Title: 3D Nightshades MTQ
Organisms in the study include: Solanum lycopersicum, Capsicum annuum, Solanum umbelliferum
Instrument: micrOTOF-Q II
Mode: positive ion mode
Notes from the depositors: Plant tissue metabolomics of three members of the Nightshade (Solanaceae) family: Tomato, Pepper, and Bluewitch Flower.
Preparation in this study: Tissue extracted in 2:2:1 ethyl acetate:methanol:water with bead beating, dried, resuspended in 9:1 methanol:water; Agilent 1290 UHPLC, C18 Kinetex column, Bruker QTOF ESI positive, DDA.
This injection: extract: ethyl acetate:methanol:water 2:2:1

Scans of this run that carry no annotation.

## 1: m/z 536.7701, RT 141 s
ABUNDANT: 457.2051; 527.7625; 457.7077; 528.2631. LESS ABUNDANT: 528.7668; 526.7565; 536.7682; 458.2074; 527.2620; 529.2695. LOW ABUNDANCE: 161.1303; 255.2104; 456.1976; 458.7099; 519.2484; 499.2330; 519.7492.

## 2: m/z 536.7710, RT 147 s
ABUNDANT: 527.7673; 528.2682. LESS ABUNDANT: 528.7684; 457.2070; 457.7080. LOW ABUNDANCE: 529.2701; 414.3351.

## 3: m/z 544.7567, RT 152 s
ABUNDANT: 457.2061; 527.7617; 457.7066; 536.7693; 535.7547. LESS ABUNDANT: 528.2687; 536.2610; 528.7614; 255.2085; 544.7603; 520.2601; 458.2064; 499.7350; 465.1797; 459.2134; 537.2745; 289.0577; 432.3470.

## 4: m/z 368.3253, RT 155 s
ABUNDANT: 280.2269. LESS ABUNDANT: 351.2999; 281.2268; 352.3010; 368.3249. LOW ABUNDANCE: 297.2509; 205.1563.

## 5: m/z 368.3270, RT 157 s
ABUNDANT: 280.2266; 351.2975. LESS ABUNDANT: 281.2303; 352.3007. LOW ABUNDANCE: 282.2412; 368.3237; 353.3039; 195.1693; 223.1713; 264.2228; 137.0554; 206.1615.

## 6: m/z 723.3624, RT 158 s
ABUNDANT: 691.3341; 222.1117; 692.3370. LESS ABUNDANT: 223.1149; 693.3395; 293.1839. LOW ABUNDANCE: 470.2291; 453.2025; 123.0443; 674.3104; 382.1266; 220.0982; 705.3474; 165.0568; 527.2785.

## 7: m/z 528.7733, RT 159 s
ABUNDANT: 528.7728. LESS ABUNDANT: 457.2053. LOW ABUNDANCE: 520.2632; 416.3513; 519.7687; 457.7078; 520.7643; 161.1320; 458.2074; 417.3513; 521.2593; 255.2117.

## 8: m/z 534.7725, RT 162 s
ABUNDANT: 534.7723. LOW ABUNDANCE: 457.2092; 532.7548; 527.7639; 525.7650; 526.2590; 457.7059; 524.7607; 527.2612; 528.7706; 456.1969; 528.2627; 428.3495; 526.7627; 525.2625; 533.2635; 521.7642; 161.1340.

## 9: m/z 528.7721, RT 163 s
ABUNDANT: 528.7747. LESS ABUNDANT: 457.2076. LOW ABUNDANCE: 520.2637; 519.7654; 416.3513; 457.7059; 520.7690; 526.7566; 426.3390; 526.2439; 127.0400; 145.0479; 525.7482; 95.0844; 458.2088; 432.3463; 134.0941; 114.0887.

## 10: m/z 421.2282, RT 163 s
ABUNDANT: 340.2020; 412.3196; 340.7032; 124.0382; 268.0806. LESS ABUNDANT: 413.3238; 341.2073; 106.0270. LOW ABUNDANCE: 162.1247; 394.3163; 414.3276; 97.0269; 250.0693; 107.0828; 418.3506; 388.7179; 265.0855; 125.0388.

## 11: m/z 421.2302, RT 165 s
ABUNDANT: 340.2027; 412.3200; 340.7011; 341.2079; 124.0381; 268.0816; 413.3242; 414.3335. LESS ABUNDANT: 341.7109; 106.0287; 415.3419; 250.0703. LOW ABUNDANCE: 269.0854; 162.1276; 109.0275; 97.0283; 166.1226; 127.0349.

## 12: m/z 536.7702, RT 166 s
ABUNDANT: 457.2064; 527.7640; 528.2651; 457.7070; 536.7678; 528.7693. LESS ABUNDANT: 534.7684; 535.2700; 458.2118; 533.7644; 529.2681; 527.2568; 519.2529. LOW ABUNDANCE: 499.2274; 534.2663; 255.2134; 529.7829; 458.7111.

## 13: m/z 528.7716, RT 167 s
ABUNDANT: 528.7732; 526.7573. LESS ABUNDANT: 527.2518; 457.2063; 457.7056. LOW ABUNDANCE: 416.3461; 414.3355; 520.2613; 520.7656; 455.1827; 432.3429; 519.7734; 255.2096; 157.1032; 519.2445; 114.0938; 415.3354; 289.0516.

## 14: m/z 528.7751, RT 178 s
ABUNDANT: 528.7766. LESS ABUNDANT: 457.2066. LOW ABUNDANCE: 520.2644; 519.7675; 416.3510; 457.7094; 520.7634; 358.1727; 161.1299; 417.3537; 255.2100; 458.2076.

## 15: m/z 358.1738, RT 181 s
ABUNDANT: 237.0273; 242.0538; 273.2184; 161.1310; 255.2074; 219.0162; 279.0391; 261.0248; 257.0578; 201.0012; 308.0733; 97.0297; 263.0617; 147.1159; 329.0818; 145.0975; 285.0275; 182.0307.

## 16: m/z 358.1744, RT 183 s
ABUNDANT: 219.0165; 261.0258; 242.0506; 255.2108; 279.0382; 161.1308; 273.2191; 263.0625; 237.0275; 107.0823; 191.0414; 257.0591; 338.1011; 329.0758; 248.0554; 326.6892; 182.0367; 177.0065.

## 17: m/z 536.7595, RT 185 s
ABUNDANT: 534.7671; 457.2074; 526.7722; 527.2754; 255.2087; 430.3640; 528.2684; 527.7655; 431.3672; 457.7104; 111.0773; 161.1298; 416.3483; 458.2070. LESS ABUNDANT: 145.0475; 140.1375; 454.7542; 469.7531.

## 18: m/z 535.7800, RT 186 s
ABUNDANT: 535.7797. LOW ABUNDANCE: 527.2725; 526.7728; 457.2086; 457.7072; 527.7686; 430.3645; 255.2072; 431.3697; 140.1385; 469.7563; 161.1290; 528.2679; 273.2228.

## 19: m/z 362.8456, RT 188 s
ABUNDANT: 273.2198; 161.1317; 255.2112; 121.0605; 329.3351; 344.2923; 234.9940; 147.1176; 218.0668; 105.0741; 276.9932; 184.1651; 151.9406; 267.0028; 301.0216; 360.2442; 151.1068; 217.0097.

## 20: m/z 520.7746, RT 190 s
ABUNDANT: 520.7731; 416.3517. LESS ABUNDANT: 417.3547; 449.2026; 275.1957. LOW ABUNDANCE: 418.3510; 255.2134; 97.0228; 511.7830; 115.0372; 512.7654; 512.2714; 124.1114; 257.1887; 127.0352; 161.1306; 450.2194; 449.7060.

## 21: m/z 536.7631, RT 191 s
ABUNDANT: 536.7698. LESS ABUNDANT: 528.2681; 457.2077; 527.7678; 457.7067; 528.7619; 534.7734; 416.3525; 255.2122. LOW ABUNDANCE: 126.1271; 527.2605; 519.2720; 207.0563; 526.7720; 145.0471; 458.2113; 133.0492; 273.2156.

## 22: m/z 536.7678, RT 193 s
ABUNDANT: 536.7721; 527.7665. LESS ABUNDANT: 457.2045; 161.1283; 528.2684; 534.7697; 457.7046. LOW ABUNDANCE: 528.7700; 255.2137; 145.0512; 458.2024; 526.7822; 416.3550; 519.2552; 464.2122; 115.0354; 432.3444; 153.0931.

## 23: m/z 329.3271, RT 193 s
ABUNDANT: 329.3250; 112.1120; 184.1689; 255.2426; 129.1398. LESS ABUNDANT: 127.1098; 312.3004; 253.2272; 212.2094; 98.9837; 238.2149; 130.1171; 191.0802. LOW ABUNDANCE: 113.1188; 256.2458; 280.1242; 313.3369; 183.1164.

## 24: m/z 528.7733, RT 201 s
ABUNDANT: 528.7718. LESS ABUNDANT: 457.2070. LOW ABUNDANCE: 520.2614; 457.7068; 519.7720; 416.3580; 520.7615; 161.1312; 417.3554; 447.7422; 458.2071; 255.2098; 126.1253; 499.2321.

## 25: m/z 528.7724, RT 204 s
ABUNDANT: 528.7719. LOW ABUNDANCE: 457.2061; 520.2657; 519.7645; 457.7059; 416.3484; 520.7654; 127.0370; 161.1288; 521.2589; 255.2117; 456.6943; 479.1360; 462.7594; 456.2011; 417.3477; 458.2052; 114.0882.

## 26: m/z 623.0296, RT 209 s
ABUNDANT: 540.0035; 623.0333; 558.0154; 477.9882; 475.9884; 393.9678; 413.9792; 455.9868. LESS ABUNDANT: 289.9441; 331.9518; 541.0032; 415.9734; 351.9608; 269.9354; 248.9147; 309.9552; 457.9716; 559.0204.

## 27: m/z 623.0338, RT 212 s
ABUNDANT: 540.0070; 623.0358; 477.9924; 558.0150; 393.9723; 455.9883; 475.9944; 415.9677; 245.9350. LESS ABUNDANT: 413.9760; 331.9540; 125.9914; 269.9364; 325.1062; 290.9319; 287.9482; 457.9887; 289.9423.

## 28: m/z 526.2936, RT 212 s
ABUNDANT: 457.2100; 416.3517; 520.2691; 457.7086; 519.7635; 417.3596; 161.1357; 520.7552; 255.2072. LESS ABUNDANT: 115.0428; 124.1166; 463.2342; 456.1976; 458.2188; 97.0276; 519.2585; 521.2665; 356.0904.

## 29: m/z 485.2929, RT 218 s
ABUNDANT: 412.2839; 413.2765; 319.2392; 337.2470. LESS ABUNDANT: 470.2804; 430.2984; 431.3024; 213.1625; 448.3122; 267.0852; 158.0868; 238.1405; 209.1313; 374.1884; 414.2837; 219.0138; 174.0306; 127.0376.

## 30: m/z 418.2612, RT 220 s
ABUNDANT: 416.3535; 135.1150; 161.1332; 273.2199. LESS ABUNDANT: 95.0825; 255.2091; 119.0873; 398.3425; 179.1450; 122.0282; 133.0975; 121.1021; 123.0780; 137.0863; 208.0599; 386.6587; 137.1443; 105.0701.

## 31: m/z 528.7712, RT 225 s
ABUNDANT: 528.7712. LESS ABUNDANT: 457.2032. LOW ABUNDANCE: 520.2610; 457.7062; 519.7729; 520.7682; 416.3542; 161.1297; 521.2665; 462.7532; 458.6990; 145.0497; 399.8190; 127.0379; 417.3520; 446.8749; 511.2843; 133.0473.

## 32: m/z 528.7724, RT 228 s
ABUNDANT: 528.7714. LESS ABUNDANT: 457.2061; 520.2629. LOW ABUNDANCE: 457.7047; 416.3510; 520.7711; 519.7696; 161.1291; 447.7354; 521.2784; 417.3511; 173.1292; 121.1026; 97.0364; 510.3653; 211.0507; 327.6664; 478.9650.

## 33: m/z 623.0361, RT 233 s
ABUNDANT: 540.0043; 623.0339; 477.9926; 558.0186; 541.0091; 331.9520; 475.9927; 415.9690; 455.9856; 393.9686. LESS ABUNDANT: 329.9546; 413.9840; 290.9277; 289.9451; 287.9474; 245.9374; 269.9409; 247.9355.

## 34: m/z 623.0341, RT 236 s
ABUNDANT: 623.0284; 540.0007; 558.0142; 477.9898; 393.9691; 475.9905; 331.9519. LESS ABUNDANT: 415.9669; 413.9748; 455.9854; 541.0051; 267.9384; 290.9286; 245.9372; 289.9447; 292.9207; 457.9773; 204.9754.

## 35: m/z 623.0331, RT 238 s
ABUNDANT: 540.0042; 623.0325; 477.9898; 558.0156; 393.9662; 475.9913; 415.9730; 413.9755. LESS ABUNDANT: 455.9844; 289.9464; 351.9644; 331.9551; 274.9325; 287.9483; 329.9561; 269.9373; 311.9442; 333.9502.

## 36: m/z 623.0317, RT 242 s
ABUNDANT: 540.0042; 623.0298; 477.9848; 558.0179; 393.9642; 455.9861. LESS ABUNDANT: 415.9749; 475.9908; 413.9761; 351.9661; 331.9547; 541.0048; 290.9300; 289.9449; 248.9189; 287.9443; 245.9380; 478.9854.

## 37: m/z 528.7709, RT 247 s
ABUNDANT: 528.7723. LESS ABUNDANT: 457.2049; 520.2578. LOW ABUNDANCE: 519.7644; 457.7110; 416.3496; 520.7657; 462.7529; 351.0790; 458.2134; 115.0353; 447.7510; 145.0461; 126.1199; 521.2565; 197.1191; 329.0983; 435.7731.

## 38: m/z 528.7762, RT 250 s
ABUNDANT: 528.7725. LESS ABUNDANT: 457.2019. LOW ABUNDANCE: 520.2695; 520.7579; 457.7177; 521.2650; 416.3526; 519.7648; 499.2324; 255.2069; 438.7318; 133.1005; 458.7202; 521.7751; 124.1116; 375.8060; 456.1887; 149.1325.

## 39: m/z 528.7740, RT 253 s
ABUNDANT: 528.7728. LESS ABUNDANT: 457.2113. LOW ABUNDANCE: 519.7703; 457.7067; 416.3469; 520.2763; 520.7596; 417.3464; 456.1956; 369.6769; 476.1634; 148.1377; 327.1002; 464.2362; 521.2847; 161.1442; 339.1957; 448.2785.

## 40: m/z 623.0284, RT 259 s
ABUNDANT: 623.0338; 540.0049; 477.9898; 331.9533; 558.0149; 475.9891; 393.9685; 455.9910. LESS ABUNDANT: 413.9767; 415.9706; 245.9358; 269.9456; 290.9279; 541.0062; 416.9713; 351.9613; 311.9480; 373.9700.

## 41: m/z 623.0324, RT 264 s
ABUNDANT: 540.0048; 623.0302; 558.0173; 477.9938; 393.9720. LESS ABUNDANT: 475.9918; 415.9695; 455.9831; 331.9559; 413.9763; 285.9538; 247.9324; 289.9396; 269.9377; 351.9647; 204.9729; 287.9469; 329.9544.

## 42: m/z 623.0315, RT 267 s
ABUNDANT: 540.0035; 623.0324; 558.0176; 393.9690; 477.9884; 331.9543; 475.9908; 455.9802. LESS ABUNDANT: 287.9455; 413.9770; 289.9426; 415.9741; 269.9348; 247.9336; 125.9917; 351.9680; 245.9384; 309.9516.

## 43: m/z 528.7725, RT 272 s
ABUNDANT: 528.7744. LESS ABUNDANT: 457.2054; 457.7108; 519.7683; 161.1289. LOW ABUNDANCE: 520.2635; 416.3500; 458.2087; 520.7666; 348.1241; 417.3483; 331.1029; 358.8385; 518.7474; 423.3552; 363.1624; 166.1260; 521.2971.

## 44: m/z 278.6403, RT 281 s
ABUNDANT: 184.0770; 125.0001; 104.1038; 240.0957; 190.9608. LESS ABUNDANT: 209.0824; 136.9236; 151.0225; 110.9733; 216.9874; 97.9652; 166.0632; 199.1290; 190.0505; 227.0874; 180.9568; 245.1055; 262.2481.

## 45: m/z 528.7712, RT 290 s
ABUNDANT: 528.7709. LESS ABUNDANT: 520.2564; 520.7574; 519.7484. LOW ABUNDANCE: 457.1888; 458.2118; 416.3493; 133.0979; 279.2332; 453.7470; 120.0456; 439.2269; 457.7064; 526.3204; 359.1766; 511.2227.

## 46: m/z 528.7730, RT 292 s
ABUNDANT: 528.7713. LESS ABUNDANT: 457.7036; 519.7670; 520.2576; 457.1950. LOW ABUNDANCE: 107.0830; 105.0675; 505.3083; 520.7457; 126.1272; 418.5022; 125.0912; 255.0361; 521.9509; 447.7305; 255.2131; 489.2284; 521.2578.

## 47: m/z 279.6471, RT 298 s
ABUNDANT: 125.0000; 184.0715; 104.1046; 240.0979; 136.9298; 130.9985; 216.9776. LESS ABUNDANT: 190.9644; 154.9424; 203.0523; 198.9583; 162.9450; 181.0220; 140.0281; 110.9740; 234.1641; 139.0337; 172.9510.

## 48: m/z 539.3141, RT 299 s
ABUNDANT: 537.3015; 483.2441; 337.2719. LESS ABUNDANT: 146.9815; 484.2476. LOW ABUNDANCE: 184.0724; 359.2489; 536.8002; 240.0957; 335.1859.

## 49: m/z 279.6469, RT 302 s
ABUNDANT: 184.0697; 104.1059; 112.9878; 240.0995; 124.9987; 190.9648. LESS ABUNDANT: 216.9764; 228.9797; 172.9504; 180.9609; 139.0311; 136.9282; 198.9675; 141.0030; 150.0337; 149.0085; 250.1077; 181.0296.

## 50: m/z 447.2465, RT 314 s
ABUNDANT: 335.2567; 112.9987; 261.2195. LESS ABUNDANT: 169.0229; 121.0955; 243.2146; 336.2684; 93.0676; 95.0863; 105.0658; 119.0907; 175.1544; 194.0791; 147.1124; 262.2254; 316.0586; 107.0859; 300.2368.

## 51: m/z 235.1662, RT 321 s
ABUNDANT: 235.1671; 179.1079. LESS ABUNDANT: 219.1371; 123.0458; 163.0668. LOW ABUNDANCE: 149.0594; 136.9309; 180.1159; 177.0905.

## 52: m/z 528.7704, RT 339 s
ABUNDANT: 528.7712. LESS ABUNDANT: 457.2140; 457.7075. LOW ABUNDANCE: 520.2737; 242.9960; 469.2042.

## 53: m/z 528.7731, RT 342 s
ABUNDANT: 528.7710. LESS ABUNDANT: 341.3116; 520.7674; 301.1319. LOW ABUNDANCE: 457.7097; 145.0430; 335.1228; 520.2695; 458.7070; 342.2996; 526.4081.

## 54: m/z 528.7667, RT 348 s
ABUNDANT: 519.7620; 520.2644; 457.2222; 247.1976; 520.7964; 521.3837; 330.1058; 457.7277; 303.1931.

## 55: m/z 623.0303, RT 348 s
ABUNDANT: 623.0327; 540.0039; 455.9860; 477.9885; 558.0154; 393.9736; 331.9548; 415.9682; 475.9944; 289.9445. LESS ABUNDANT: 351.9603; 291.9360; 413.9801; 125.9913; 287.9489; 269.9387; 329.9584; 309.9492.

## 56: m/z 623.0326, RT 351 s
ABUNDANT: 540.0049; 623.0297; 558.0120; 477.9896; 541.0047; 393.9749; 289.9430. LESS ABUNDANT: 331.9491; 455.9821; 413.9762; 475.9974; 287.9416; 274.9298; 351.9662; 457.9853; 415.9823; 269.9358; 292.9258.

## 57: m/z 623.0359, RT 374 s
ABUNDANT: 540.0027; 623.0310; 475.9922; 331.9485; 393.9686; 558.0125; 477.9883; 415.9728. LESS ABUNDANT: 455.9849; 413.9778; 540.9991; 290.9274; 351.9649; 204.9699; 373.9681; 333.9504; 371.9679; 269.9435.

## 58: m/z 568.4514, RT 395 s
ABUNDANT: 368.3495; 311.2922; 369.3533. LESS ABUNDANT: 568.4551; 312.2947; 102.0895. LOW ABUNDANCE: 394.3615; 123.1155; 328.3182.

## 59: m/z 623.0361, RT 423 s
ABUNDANT: 540.0033; 623.0313; 477.9883; 413.9777; 415.9722; 393.9750; 558.0186. LESS ABUNDANT: 475.9913; 245.9365; 455.9882; 331.9521; 285.9543; 541.0031; 287.9500; 248.9845; 247.9299; 291.9390; 269.9367.

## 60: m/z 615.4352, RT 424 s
ABUNDANT: 539.2406; 540.2413. LESS ABUNDANT: 519.3995; 121.0971; 93.0698; 503.3713; 133.0911; 253.1824; 615.4265; 151.0808; 173.1275; 359.2363; 524.2334; 613.4141; 89.0606; 123.0817; 221.1559; 541.2543.

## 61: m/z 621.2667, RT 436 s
ABUNDANT: 540.0021; 621.2676; 561.2470; 393.9674; 477.9840; 331.9503; 558.0118; 475.9921; 415.9701; 289.9398. LESS ABUNDANT: 351.9600; 562.2469; 533.2512; 291.9316; 373.9685; 413.9696; 352.9485; 353.9554.

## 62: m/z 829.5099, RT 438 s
ABUNDANT: 703.3995; 519.2878; 783.4644; 704.3988; 743.4379; 784.4697; 827.4827. LESS ABUNDANT: 785.4687; 425.1759; 829.5046; 811.4899; 520.2950; 744.4379; 812.5000; 371.1619; 551.2856; 591.3130; 648.3826.

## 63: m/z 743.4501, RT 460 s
ABUNDANT: 277.1770; 137.0581; 613.4449. LESS ABUNDANT: 614.4446; 278.1832; 295.2007; 189.1287; 123.1150; 249.1810; 231.1735; 232.1756; 250.1927; 351.2220; 111.0436; 304.2592; 213.1701; 325.2238; 223.1466.

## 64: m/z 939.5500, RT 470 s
ABUNDANT: 629.2247; 661.2513; 556.1949; 630.2269; 662.2527; 557.2002. LESS ABUNDANT: 631.2238; 663.2510; 597.1967; 558.1987; 524.1694; 569.1994; 497.1828; 598.2006; 587.2155; 525.1723; 529.2039. LOW ABUNDANCE: 574.2016.

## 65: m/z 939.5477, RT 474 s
ABUNDANT: 556.1943; 629.2227; 557.1978; 661.2496; 630.2258; 662.2510; 558.1958. LESS ABUNDANT: 631.2234; 574.2039; 663.2518; 587.2133; 575.2067; 524.1683; 597.1998; 497.1816; 559.2002; 569.2026. LOW ABUNDANCE: 588.2161.

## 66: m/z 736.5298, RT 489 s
ABUNDANT: 736.5358. LOW ABUNDANCE: 184.0708; 320.2620; 482.3100; 282.2796; 604.5518; 625.5103; 313.2607; 601.5024; 595.4700; 621.4905; 185.0358; 574.4830; 135.1163; 300.2908; 596.4655; 263.2355; 169.0307.

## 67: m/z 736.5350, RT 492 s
ABUNDANT: 736.5332. LOW ABUNDANCE: 482.3064; 184.0764; 320.2564; 595.4636; 601.5084; 603.5341; 121.0985; 93.0690; 562.4397; 623.4835; 639.6312; 449.2769; 556.4868; 557.4592; 577.5302; 718.5003; 617.4762.

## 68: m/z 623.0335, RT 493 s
ABUNDANT: 540.0029; 623.0316; 477.9892; 393.9679; 331.9514; 475.9924; 558.0143; 455.9922; 415.9702. LESS ABUNDANT: 413.9759; 351.9583; 541.0002; 311.9426; 289.9517; 125.9912; 267.9405; 333.9465; 291.9392.

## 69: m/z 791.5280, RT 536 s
ABUNDANT: 789.5446; 791.5295; 511.3134; 519.2877. LESS ABUNDANT: 520.2932; 512.3136; 120.0801; 184.1125; 521.2883; 203.1451; 509.2971; 535.2833; 204.1333; 522.2900; 243.0836.

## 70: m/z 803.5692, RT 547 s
ABUNDANT: 803.5645; 521.3095. LESS ABUNDANT: 124.0863; 523.3198; 519.2861; 520.2861; 525.3362; 801.5596; 243.0851; 524.3209; 590.9694. LOW ABUNDANCE: 97.0911; 522.3035; 135.1272; 568.3424.

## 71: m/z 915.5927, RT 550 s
ABUNDANT: 915.6033; 659.3635. LESS ABUNDANT: 660.3558; 497.3073; 886.6348; 347.0894; 405.1318; 313.2721; 625.2662; 314.2769; 360.2634. LOW ABUNDANCE: 519.2098; 661.3931; 911.6318; 521.1560; 639.2993; 272.2084; 607.2437.

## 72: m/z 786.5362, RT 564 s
ABUNDANT: 124.0860; 495.2640; 551.3237; 607.3881; 123.0909; 496.2671; 552.3286; 439.2057. LESS ABUNDANT: 440.2028; 608.3974; 383.1356; 125.0846. LOW ABUNDANCE: 497.2795; 609.4004; 251.0402; 553.3299; 663.4499; 327.0790.

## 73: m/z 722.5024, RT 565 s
ABUNDANT: 685.4326; 495.2638; 551.3239; 607.3870; 496.2671; 439.2046; 552.3297; 686.4313. LESS ABUNDANT: 383.1396; 608.3939; 440.2065; 663.4549; 553.3306; 664.4651; 497.2656. LOW ABUNDANCE: 327.0718; 384.1371; 307.1166.

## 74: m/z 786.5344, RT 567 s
ABUNDANT: 124.0852; 495.2602; 551.3242; 607.3834; 123.0905. LESS ABUNDANT: 439.1986; 552.3262; 496.2635; 125.0827; 608.3970. LOW ABUNDANCE: 383.1343; 663.4443; 440.2033; 497.2637; 553.3265; 122.0922; 609.3900.
